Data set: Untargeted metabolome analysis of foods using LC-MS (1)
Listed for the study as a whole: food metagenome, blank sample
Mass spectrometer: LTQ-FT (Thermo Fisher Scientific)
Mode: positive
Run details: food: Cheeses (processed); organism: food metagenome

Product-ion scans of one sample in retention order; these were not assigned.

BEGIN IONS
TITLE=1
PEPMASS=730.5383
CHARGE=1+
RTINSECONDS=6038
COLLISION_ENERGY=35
590.522 683
589.579 999
END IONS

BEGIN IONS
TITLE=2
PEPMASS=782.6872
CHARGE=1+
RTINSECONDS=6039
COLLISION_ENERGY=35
765.509 624
764.094 910
739.389 498
738.543 314
722.495 332
717.488 353
707.520 420
678.721 446
665.473 284
662.964 215
641.235 999
638.755 197
629.677 270
610.648 131
594.068 252
546.445 338
536.600 441
509.840 610
504.051 544
495.923 170
468.263 176
427.111 349
375.102 262
335.669 332
310.145 279
257.207 482
253.086 257
222.026 459
END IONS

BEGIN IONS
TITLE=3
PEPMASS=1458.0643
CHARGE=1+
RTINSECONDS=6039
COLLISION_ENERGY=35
1410.982 386
937.488 604
780.892 340
742.242 341
719.520 337
650.567 298
576.563 330
530.849 999
END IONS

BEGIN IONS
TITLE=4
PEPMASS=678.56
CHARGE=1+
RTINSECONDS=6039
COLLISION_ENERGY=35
661.255 999
659.655 45
END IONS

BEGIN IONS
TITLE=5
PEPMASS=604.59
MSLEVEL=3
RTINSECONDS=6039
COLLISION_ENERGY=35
530.806 254
529.707 255
528.854 72
473.504 188
419.458 200
340.418 671
339.383 718
323.422 442
321.319 127
320.504 629
319.235 999
302.206 344
278.231 200
267.069 473
266.301 207
265.401 583
264.353 118
248.213 265
247.557 237
200.015 237
176.241 94
END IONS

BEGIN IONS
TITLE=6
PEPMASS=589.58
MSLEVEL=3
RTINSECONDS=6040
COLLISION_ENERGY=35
571.463 112
533.683 50
515.565 413
498.035 157
337.627 174
319.369 300
309.449 92
301.367 217
293.715 246
263.290 999
253.317 532
251.243 218
249.328 150
245.282 69
233.253 126
231.016 178
189.238 47
184.953 76
179.224 124
170.638 65
END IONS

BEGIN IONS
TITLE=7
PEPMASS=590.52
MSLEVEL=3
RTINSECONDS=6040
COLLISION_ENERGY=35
515.798 304
515.193 78
497.692 110
419.441 41
389.721 49
335.273 149
331.048 87
327.354 208
319.358 859
312.397 51
309.080 66
265.282 56
264.656 53
263.242 999
254.278 66
253.131 411
249.515 87
247.119 71
245.309 278
235.330 222
227.191 62
223.079 51
221.151 54
189.165 87
186.892 60
END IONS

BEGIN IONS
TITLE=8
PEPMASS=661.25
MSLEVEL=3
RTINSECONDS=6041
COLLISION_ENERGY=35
625.214 65
601.763 56
575.163 999
427.269 347
341.171 307
297.156 43
235.181 102
193.002 43
END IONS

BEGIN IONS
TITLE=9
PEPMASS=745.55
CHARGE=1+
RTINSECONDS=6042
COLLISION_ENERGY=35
727.995 46
604.636 999
603.605 335
602.661 135
END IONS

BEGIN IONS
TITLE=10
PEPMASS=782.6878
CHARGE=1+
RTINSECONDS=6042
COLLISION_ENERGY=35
780.650 127
764.725 212
747.596 285
739.379 719
738.376 235
733.494 457
722.279 226
711.530 240
695.830 141
656.434 834
641.522 602
627.706 112
605.606 221
590.530 141
589.303 440
573.797 254
521.178 322
504.230 672
453.450 393
409.873 226
403.284 226
348.269 309
332.238 169
331.278 999
329.306 278
315.138 112
227.279 378
END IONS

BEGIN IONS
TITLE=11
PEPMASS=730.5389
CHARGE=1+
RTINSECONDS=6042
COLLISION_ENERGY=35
590.544 592
589.521 999
END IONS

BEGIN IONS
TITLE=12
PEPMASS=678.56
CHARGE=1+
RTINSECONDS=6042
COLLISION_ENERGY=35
661.254 999
END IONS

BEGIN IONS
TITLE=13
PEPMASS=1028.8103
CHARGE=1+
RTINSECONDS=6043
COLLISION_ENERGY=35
575.539 999
END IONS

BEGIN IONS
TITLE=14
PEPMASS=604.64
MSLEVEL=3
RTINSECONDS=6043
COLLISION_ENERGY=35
505.734 99
340.331 879
339.609 377
331.346 205
322.220 340
320.575 319
268.401 422
267.519 229
265.993 195
265.236 999
264.416 69
263.079 136
248.391 220
247.255 733
221.145 267
191.056 390
END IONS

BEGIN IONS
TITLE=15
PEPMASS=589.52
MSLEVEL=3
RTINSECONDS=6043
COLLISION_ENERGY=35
571.580 110
540.479 69
515.601 999
449.630 291
371.738 319
357.593 99
335.589 301
326.952 123
319.392 370
315.124 139
313.363 149
311.180 234
309.192 80
263.301 699
261.338 58
253.285 611
252.679 626
245.395 300
241.318 144
237.550 100
235.251 177
223.281 44
191.035 69
189.153 157
177.103 163
175.192 312
END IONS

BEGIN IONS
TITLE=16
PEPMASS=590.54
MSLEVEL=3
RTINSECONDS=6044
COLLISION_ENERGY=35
534.634 187
516.518 92
515.798 999
479.283 44
387.341 52
375.504 52
369.022 106
328.297 125
320.517 73
319.455 574
313.516 201
301.491 110
290.643 126
264.207 88
263.306 205
254.364 193
253.305 113
252.458 338
251.053 65
249.193 198
245.062 97
237.230 151
235.086 227
200.902 150
192.170 61
177.144 77
171.036 44
END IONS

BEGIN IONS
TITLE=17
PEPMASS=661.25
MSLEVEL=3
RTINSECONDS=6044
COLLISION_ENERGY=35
601.487 116
575.284 999
495.409 52
427.157 285
341.160 377
297.311 65
235.216 85
192.859 109
END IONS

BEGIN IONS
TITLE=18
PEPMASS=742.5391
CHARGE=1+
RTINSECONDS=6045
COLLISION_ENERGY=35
601.556 999
END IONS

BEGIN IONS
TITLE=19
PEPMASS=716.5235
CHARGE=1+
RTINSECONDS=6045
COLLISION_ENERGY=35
575.481 999
END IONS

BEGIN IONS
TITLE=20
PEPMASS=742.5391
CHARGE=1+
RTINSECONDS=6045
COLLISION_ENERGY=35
602.654 999
601.561 665
END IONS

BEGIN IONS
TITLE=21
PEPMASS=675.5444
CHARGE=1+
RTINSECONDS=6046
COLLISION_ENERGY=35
658.501 74
657.487 999
598.345 144
587.500 78
559.616 70
END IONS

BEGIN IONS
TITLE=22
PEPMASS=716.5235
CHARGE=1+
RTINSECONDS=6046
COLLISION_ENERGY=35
576.510 82
575.518 999
END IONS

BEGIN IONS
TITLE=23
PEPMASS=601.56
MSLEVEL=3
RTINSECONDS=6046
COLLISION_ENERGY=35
545.423 63
527.892 146
527.279 101
509.845 55
397.605 53
359.827 61
339.367 106
335.418 79
321.356 205
319.307 557
305.459 99
303.470 65
301.271 100
265.287 999
263.261 658
247.380 160
245.313 264
237.341 40
235.272 66
221.105 52
203.185 68
199.091 47
189.317 109
177.281 68
174.968 42
173.205 49
171.170 56
END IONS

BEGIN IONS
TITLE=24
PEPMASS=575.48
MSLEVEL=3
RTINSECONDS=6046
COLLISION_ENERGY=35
519.458 85
501.618 537
445.664 43
385.586 58
337.215 78
335.288 46
319.352 557
313.252 198
301.218 74
265.295 75
263.147 999
245.174 193
238.988 409
237.170 100
223.159 57
221.150 62
213.180 57
207.026 44
191.129 45
189.019 135
175.087 139
173.045 47
163.244 93
END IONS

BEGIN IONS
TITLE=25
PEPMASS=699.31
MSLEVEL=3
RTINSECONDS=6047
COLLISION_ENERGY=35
655.108 241
613.116 222
611.001 369
595.402 934
572.866 113
567.098 213
504.888 156
496.238 999
417.094 415
401.436 481
399.164 113
378.236 497
373.106 339
252.290 165
END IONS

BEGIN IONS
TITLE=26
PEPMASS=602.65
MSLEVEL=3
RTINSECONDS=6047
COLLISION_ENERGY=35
545.436 161
528.586 312
527.607 185
510.505 45
509.528 86
428.710 71
417.703 180
404.599 64
353.278 220
340.118 297
339.072 183
324.802 60
322.463 355
320.573 203
319.094 130
301.558 79
285.422 49
284.587 83
266.337 554
265.310 999
264.291 785
263.215 250
247.146 131
246.302 286
213.227 56
176.453 70
175.378 55
END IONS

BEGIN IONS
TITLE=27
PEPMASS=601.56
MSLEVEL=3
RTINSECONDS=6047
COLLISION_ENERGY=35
583.838 83
545.494 226
527.666 384
428.218 69
399.219 83
387.262 126
373.665 65
349.451 76
339.278 148
338.446 62
321.431 336
319.379 724
303.256 143
283.317 79
273.226 57
265.258 999
263.278 812
257.462 56
251.213 124
247.126 486
245.225 78
213.163 68
203.130 54
199.193 97
189.179 246
187.087 161
177.197 142
171.147 144
END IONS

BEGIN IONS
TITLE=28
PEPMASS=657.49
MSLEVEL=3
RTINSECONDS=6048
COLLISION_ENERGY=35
598.323 999
474.647 368
401.969 81
250.637 64
END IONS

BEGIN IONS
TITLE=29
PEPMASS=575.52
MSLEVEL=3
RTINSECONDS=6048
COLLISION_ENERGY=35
519.553 86
501.524 336
483.542 206
465.539 47
361.671 107
319.284 659
313.336 88
301.393 184
277.244 55
265.414 52
263.207 999
255.179 49
249.349 54
245.287 172
239.256 309
238.622 48
227.063 58
203.257 59
199.115 65
189.233 165
187.211 52
185.276 89
179.103 48
175.133 127
173.076 70
162.949 59
161.101 41
END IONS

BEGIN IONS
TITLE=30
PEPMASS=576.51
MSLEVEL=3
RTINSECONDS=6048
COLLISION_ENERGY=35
519.411 159
501.539 570
345.550 73
335.589 67
319.324 999
313.379 294
301.336 119
297.216 154
283.198 91
265.318 344
263.211 964
259.041 100
257.497 94
249.248 183
245.162 287
241.053 68
239.146 764
238.492 74
237.323 168
227.126 65
219.301 84
207.209 247
203.272 154
199.232 179
192.885 84
177.165 65
175.169 70
162.875 76
END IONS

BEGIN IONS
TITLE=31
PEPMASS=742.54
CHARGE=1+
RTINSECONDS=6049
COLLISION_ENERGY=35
601.552 999
END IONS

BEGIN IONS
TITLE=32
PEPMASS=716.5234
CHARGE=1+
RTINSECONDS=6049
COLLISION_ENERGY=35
575.585 999
END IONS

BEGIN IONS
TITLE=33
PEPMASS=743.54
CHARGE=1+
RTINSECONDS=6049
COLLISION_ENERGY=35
602.568 999
601.695 411
END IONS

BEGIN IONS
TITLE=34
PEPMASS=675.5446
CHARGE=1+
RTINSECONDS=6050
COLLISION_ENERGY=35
658.359 69
657.436 999
336.121 41
END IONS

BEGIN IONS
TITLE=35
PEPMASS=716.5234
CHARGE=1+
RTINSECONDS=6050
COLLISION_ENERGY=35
576.544 68
575.523 999
END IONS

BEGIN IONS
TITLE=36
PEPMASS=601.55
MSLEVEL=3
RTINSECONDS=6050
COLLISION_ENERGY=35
583.798 44
545.236 85
527.497 521
509.525 198
491.620 41
339.315 63
337.390 79
335.484 63
323.326 41
321.417 148
319.307 516
279.282 55
277.388 48
265.365 999
263.268 337
255.224 41
247.208 280
245.357 132
244.749 42
243.059 62
223.084 74
216.999 50
213.382 93
175.367 105
173.318 102
END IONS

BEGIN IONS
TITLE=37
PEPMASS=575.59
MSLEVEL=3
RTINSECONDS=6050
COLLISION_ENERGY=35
519.344 56
501.623 239
483.552 77
361.563 95
319.278 758
313.586 131
312.900 73
301.210 94
277.529 91
265.391 99
263.266 999
259.399 54
249.364 88
245.250 129
239.164 368
227.193 94
221.203 76
213.246 126
203.022 42
199.121 100
189.105 56
177.231 71
175.010 47
165.210 82
END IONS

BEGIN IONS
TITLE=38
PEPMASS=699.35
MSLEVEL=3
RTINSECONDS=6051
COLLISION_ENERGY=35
611.212 803
573.161 547
568.307 201
549.124 424
417.131 999
373.263 149
313.505 358
END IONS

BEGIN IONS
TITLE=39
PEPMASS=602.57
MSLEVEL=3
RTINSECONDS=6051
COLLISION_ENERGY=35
565.486 153
528.777 389
527.991 120
402.654 96
339.544 172
322.708 78
321.545 68
320.591 142
319.284 587
284.299 109
266.258 447
265.196 999
264.315 512
263.204 726
248.328 296
247.263 192
246.132 83
245.433 213
227.196 71
199.373 107
193.414 98
191.287 147
190.433 90
189.304 73
181.877 104
180.057 156
177.346 219
175.230 110
END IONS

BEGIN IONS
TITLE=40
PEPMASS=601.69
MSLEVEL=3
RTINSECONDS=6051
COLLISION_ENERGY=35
546.575 167
528.617 163
527.521 543
419.506 75
398.669 115
339.104 145
322.474 245
321.480 225
319.261 628
266.259 265
265.302 999
263.470 560
261.277 49
247.488 219
245.179 520
193.127 118
185.088 76
176.973 71
END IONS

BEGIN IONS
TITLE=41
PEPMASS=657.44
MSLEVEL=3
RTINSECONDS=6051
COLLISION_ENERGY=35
598.518 999
552.553 97
475.045 71
474.401 523
458.792 46
211.253 42
184.176 56
END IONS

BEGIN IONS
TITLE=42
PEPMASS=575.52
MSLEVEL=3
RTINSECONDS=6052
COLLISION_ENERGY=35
519.595 83
501.528 520
483.586 82
417.584 52
361.105 47
337.233 47
319.396 833
313.251 100
297.669 42
283.271 86
265.403 60
263.296 999
249.329 65
245.189 360
239.082 571
237.924 69
236.990 45
235.197 49
221.144 89
189.019 57
187.091 93
179.096 49
177.172 65
175.282 138
173.264 77
171.125 80
166.962 71
163.061 127
END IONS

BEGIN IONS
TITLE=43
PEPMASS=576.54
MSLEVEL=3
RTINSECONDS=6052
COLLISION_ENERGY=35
501.525 522
483.776 188
463.756 57
361.423 59
319.406 740
313.279 173
297.271 116
283.258 193
277.285 56
265.333 66
264.290 126
263.311 999
249.148 85
245.227 286
239.072 608
237.418 61
221.249 150
219.374 57
203.153 72
201.269 139
199.212 64
195.261 54
191.409 55
188.845 80
177.043 89
175.184 150
165.084 87
162.935 53
END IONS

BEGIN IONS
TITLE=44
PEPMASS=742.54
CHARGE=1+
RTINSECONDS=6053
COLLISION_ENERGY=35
601.556 999
END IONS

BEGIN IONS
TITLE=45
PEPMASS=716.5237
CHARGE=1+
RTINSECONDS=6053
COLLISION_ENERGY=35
575.501 999
END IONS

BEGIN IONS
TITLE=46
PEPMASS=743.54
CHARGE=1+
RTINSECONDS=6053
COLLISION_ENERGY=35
602.537 999
601.552 404
END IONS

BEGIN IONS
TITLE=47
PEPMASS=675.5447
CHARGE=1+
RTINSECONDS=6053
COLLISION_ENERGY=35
657.503 999
598.518 50
419.393 60
END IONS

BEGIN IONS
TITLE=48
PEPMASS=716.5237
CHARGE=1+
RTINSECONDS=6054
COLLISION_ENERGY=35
576.578 101
575.501 999
END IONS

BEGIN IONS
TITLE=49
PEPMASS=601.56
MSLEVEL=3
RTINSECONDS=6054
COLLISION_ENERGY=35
527.773 157
509.680 107
491.511 70
415.576 67
397.538 84
339.405 259
335.466 54
323.330 98
321.447 139
319.366 940
303.375 101
285.495 54
283.588 83
277.155 80
273.299 56
265.222 999
263.316 769
251.011 74
249.354 81
247.281 177
245.447 274
205.156 76
199.063 94
191.110 80
189.206 157
177.171 106
175.126 50
170.775 140
END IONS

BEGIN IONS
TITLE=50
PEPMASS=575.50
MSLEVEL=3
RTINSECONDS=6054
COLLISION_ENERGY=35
520.184 101
519.475 91
501.653 496
483.831 47
361.567 102
335.414 119
319.418 803
313.209 118
301.295 261
297.541 77
277.218 133
265.259 46
263.224 999
249.174 217
245.371 227
239.111 597
221.119 107
219.303 95
217.434 44
203.230 81
201.142 50
195.014 75
191.141 135
177.012 73
174.962 298
163.161 58
END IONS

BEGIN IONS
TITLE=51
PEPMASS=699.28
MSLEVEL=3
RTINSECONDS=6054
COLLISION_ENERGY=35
590.633 147
568.310 999
544.108 137
466.088 314
461.081 253
425.129 260
417.011 115
373.291 544
366.679 222
363.291 387
292.065 127
235.841 211
END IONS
